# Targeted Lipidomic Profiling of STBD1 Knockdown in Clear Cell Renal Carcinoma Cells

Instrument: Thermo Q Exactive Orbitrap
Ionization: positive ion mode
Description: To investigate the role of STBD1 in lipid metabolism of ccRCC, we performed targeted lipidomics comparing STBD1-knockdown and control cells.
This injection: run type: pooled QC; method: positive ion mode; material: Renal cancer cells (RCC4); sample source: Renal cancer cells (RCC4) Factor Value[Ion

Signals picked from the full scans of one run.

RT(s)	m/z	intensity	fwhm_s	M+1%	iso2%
1232	825.7653	2.9e5	6	-	-
1232	402.4129	2.7e5	5	35	-
1232	551.5015	2.7e5	6	13	-
1232	750.7559	2.6e5	5	42	-
1232	965.8017	2.6e5	5	-	-
1232	559.5039	2.4e5	5	-	-
1232	787.7874	2.3e5	6	77	-
1232	803.8190	2.3e5	5	-	-
1232	512.0255	1.8e5	5	-	-
1232	564.4709	1.8e5	5	-	-
1232	762.7918	1.7e5	6	-	-
1232	841.7611	1.7e5	6	-	-
1232	732.7458	1.7e5	6	-	-
1232	535.9416	1.6e5	5	48	-
1232	529.5444	1.3e5	6	-	-
1232	266.1975	1.3e5	6	-	-
1232	746.7618	1.3e5	5	76	-
1232	817.7636	1.3e5	6	-	-
1232	692.8348	1.3e5	11	-	-
1232	365.1057	1.2e5	10	-	-
1232	827.7737	1.2e5	6	-	-
1232	556.8604	1.1e5	13	-	-
1232	242.9254	1.1e5	8	-	-
1232	624.8478	1.1e5	13	-	-
1232	833.8290	1.0e5	5	-	-
1232	968.8005	1.0e5	6	-	-
1232	817.8346	8.9e4	5	-	-
1232	1058.0787	8.2e4	6	-	-
1232	378.9005	7.3e4	8	-	-
1232	446.8880	6.4e4	11	-	-
1232	242.1206	6.3e4	8	-	-
1232	341.2325	6.3e4	18	-	-
1232	252.2038	6.0e4	19	-	-
1232	447.9042	5.6e4	10	-	-
1232	582.8630	5.2e4	6	-	-
1232	834.7644	4.9e4	13	-	-
1232	344.2658	4.8e4	8	-	-
1232	718.8389	4.8e4	6	-	-
1232	750.7923	4.8e4	8	-	-
1232	830.8080	4.7e4	10	-	-
1232	1100.7616	4.5e4	10	-	-
1232	385.2944	4.1e4	99	-	-
1232	898.7959	3.7e4	10	-	-
1234	430.9141	7.1e5	13	7	-
1234	362.9264	6.7e5	13	7	-
1234	566.8892	4.5e5	13	-	-
1234	498.9016	4.4e5	13	-	-
1234	702.8639	4.1e5	13	14	-
1234	838.8387	3.2e5	10	13	-
1234	294.9391	1.4e5	13	-	-
1234	896.7978	1.1e5	11	-	-
1234	760.8227	1.1e5	13	-	-
1234	424.8972	8.8e4	20	-	-
1234	828.8114	8.6e4	11	-	-
1234	964.7854	8.0e4	10	-	-
1234	1032.7725	6.9e4	10	-	-
1234	269.2643	6.9e4	6	-	-
1234	626.8453	5.1e4	8	-	-
1234	514.8758	4.4e4	8	-	-
1234	558.8574	4.2e4	13	-	-
1235	634.8764	3.6e5	13	-	-
1235	770.8513	3.2e5	11	18	-
1235	906.8270	2.4e5	10	-	-
1235	974.8143	1.7e5	10	18	-
1235	1042.8022	1.5e5	10	-	-
1235	1110.7900	1.1e5	10	-	-
1235	1178.7785	8.5e4	10	-	-
1235	1246.7668	5.8e4	10	-	-
1235	492.8850	4.4e4	20	-	-
1235	940.8225	4.2e4	5	-	-
1235	232.1157	3.8e4	26	-	-
1235	1314.7544	3.7e4	6	-	-
1237	764.8355	3.8e4	13	-	-
1238	572.8462	1.1e5	11	-	-
1238	708.8213	9.9e4	10	-	-
1238	776.8085	8.6e4	10	-	-
1238	453.1682	7.3e4	26	28	-
1238	844.7959	7.1e4	10	-	-
1238	980.7692	5.9e4	10	24	-
1238	217.1045	4.3e4	15	-	-
1238	1116.7457	4.1e4	8	-	-
1238	1048.7576	4.1e4	8	-	-
1240	300.8956	1.3e5	11	-	-
1240	504.8583	1.3e5	11	-	-
1240	436.8708	1.2e5	11	-	-
1240	368.8831	1.1e5	11	-	-
1240	640.8337	1.0e5	11	-	-
1240	232.9080	8.3e4	13	-	-
1240	912.7828	5.8e4	10	24	-
1241	306.8522	6.7e4	13	-	-
